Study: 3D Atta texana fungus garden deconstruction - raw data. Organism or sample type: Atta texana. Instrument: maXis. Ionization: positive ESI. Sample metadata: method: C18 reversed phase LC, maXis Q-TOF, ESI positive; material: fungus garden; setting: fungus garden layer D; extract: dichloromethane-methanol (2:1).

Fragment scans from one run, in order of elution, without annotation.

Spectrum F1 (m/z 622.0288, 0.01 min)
**major [over 25%]** 622.0303
**moderate [5 to 25%]** 477.9881 540.0068
**minor [up to 5%]** 269.9352 287.9459 289.9415 291.9384 311.9458 331.9526 351.9584 353.9534 393.9701 395.9632 413.9760 415.9713 455.9892 457.9820 475.9942 478.9884 541.0122 558.0164 559.0206

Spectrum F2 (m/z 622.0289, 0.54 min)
**major [over 25%]** 622.0287
**moderate [5 to 25%]** 540.0048
**minor [up to 5%]** 204.9717 269.9339 289.9433 329.9557 331.9510 351.9584 353.9540 373.9640 393.9693 395.9643 413.9756 415.9722 455.9858 457.9833 475.9917 477.9884 478.9826 541.0073 558.0147

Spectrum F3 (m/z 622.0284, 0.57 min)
**major [over 25%]** 622.0278
**moderate [5 to 25%]** 540.0038
**minor [up to 5%]** 289.9416 331.9506 351.9575 393.9689 413.9760 415.9698 455.9859 457.9817 475.9930 477.9875 478.9817 541.0075 558.0147

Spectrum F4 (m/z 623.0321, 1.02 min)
**major [over 25%]** 477.9892 540.0060 558.0160 623.0319
**moderate [5 to 25%]** 289.9435 290.9251 291.9387 331.9518 351.9583 353.9527 373.9644 393.9698 413.9765 415.9706 455.9865 457.9799 475.9917 541.0062
**minor [up to 5%]** 125.9876 287.9496 329.9597 333.9491 352.9435 478.9850 559.0126

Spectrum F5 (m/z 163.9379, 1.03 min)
**major [over 25%]** 162.0536
**moderate [5 to 25%]** 96.0654 104.0613 116.0476 119.0808 120.0796 124.0835 128.0611 130.0422 131.0411 133.0562 135.0591 144.0393 145.0470
**minor [up to 5%]** 125.0550 135.0414 135.0778

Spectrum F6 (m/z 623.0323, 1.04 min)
**major [over 25%]** 477.9893 540.0059 558.0154 623.0319
**moderate [5 to 25%]** 289.9417 290.9267 331.9518 351.9580 353.9545 393.9685 413.9761 415.9717 455.9881 457.9833 475.9929 541.0090
**minor [up to 5%]** 204.9716 245.9348 287.9459 291.9356 311.9499 329.9549 333.9503 373.9610 395.9702 478.9865 559.0233

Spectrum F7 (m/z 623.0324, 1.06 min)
**major [over 25%]** 477.9868 540.0054 558.0160 623.0312
**moderate [5 to 25%]** 287.9471 290.9262 331.9533 351.9573 393.9689 413.9762 415.9712 455.9871 457.9823 475.9935 478.9887 541.0052
**minor [up to 5%]** 269.9357 289.9395 291.9349 349.9628 353.9542 373.9625 395.9619 559.0212

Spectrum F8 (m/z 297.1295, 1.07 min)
**major [over 25%]** 297.1301
**minor [up to 5%]** 105.0651 107.0824 109.0645 119.0783 123.0795 124.9699 125.0577 131.0846 136.0749 138.0534 153.0630 158.1005 159.1096 161.0553 163.0699 169.0996 175.0760 176.0619 188.1044 191.1017 203.0635 217.0318 217.1224 219.0702 224.1162 231.0551 232.1279 235.0948 240.0542 261.0598 278.1052 278.1704 281.1068 295.0872 295.1118

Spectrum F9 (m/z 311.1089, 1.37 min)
**major [over 25%]** 189.0873 249.1110 292.1499 293.0996 295.1202 309.1317 311.1091
**moderate [5 to 25%]** 109.0591 133.0596 133.0989 134.0592 138.0540 144.0593 145.0952 151.0036 153.0604 157.1020 164.0614 169.1074 179.0717 180.0739 183.0900 191.0763 200.0633 207.0995 211.0326 218.0801 221.1109 222.1189 250.1064 251.0947 265.1050 267.1089 293.1277 309.0951 309.1608

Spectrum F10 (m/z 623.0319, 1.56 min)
**major [over 25%]** 477.9885 540.0056 558.0176 623.0316
**moderate [5 to 25%]** 289.9415 331.9517 351.9580 353.9529 393.9698 395.9659 413.9754 415.9716 455.9872 457.9828 475.9919 541.0094
**minor [up to 5%]** 125.9883 245.9347 269.9374 287.9480 290.9260 291.9359 311.9449 333.9487 371.9677 373.9619 391.9720 414.9732 478.9894 559.0210

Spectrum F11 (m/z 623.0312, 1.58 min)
**major [over 25%]** 477.9879 540.0048 558.0162 623.0309
**moderate [5 to 25%]** 289.9420 331.9517 351.9568 393.9687 413.9761 415.9690 455.9864 457.9804 475.9923 541.0086
**minor [up to 5%]** 269.9366 287.9465 290.9272 333.9471 353.9569 373.9619 395.9656 478.9890 559.0182

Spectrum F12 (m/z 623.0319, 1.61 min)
**major [over 25%]** 477.9878 540.0058 558.0153 623.0319
**moderate [5 to 25%]** 287.9449 289.9421 331.9520 351.9595 393.9695 395.9658 413.9758 415.9717 455.9866 457.9822 475.9926 541.0078
**minor [up to 5%]** 269.9368 290.9255 291.9378 329.9557 333.9480 353.9550 373.9617 391.9749 411.9801 478.9870 559.0186
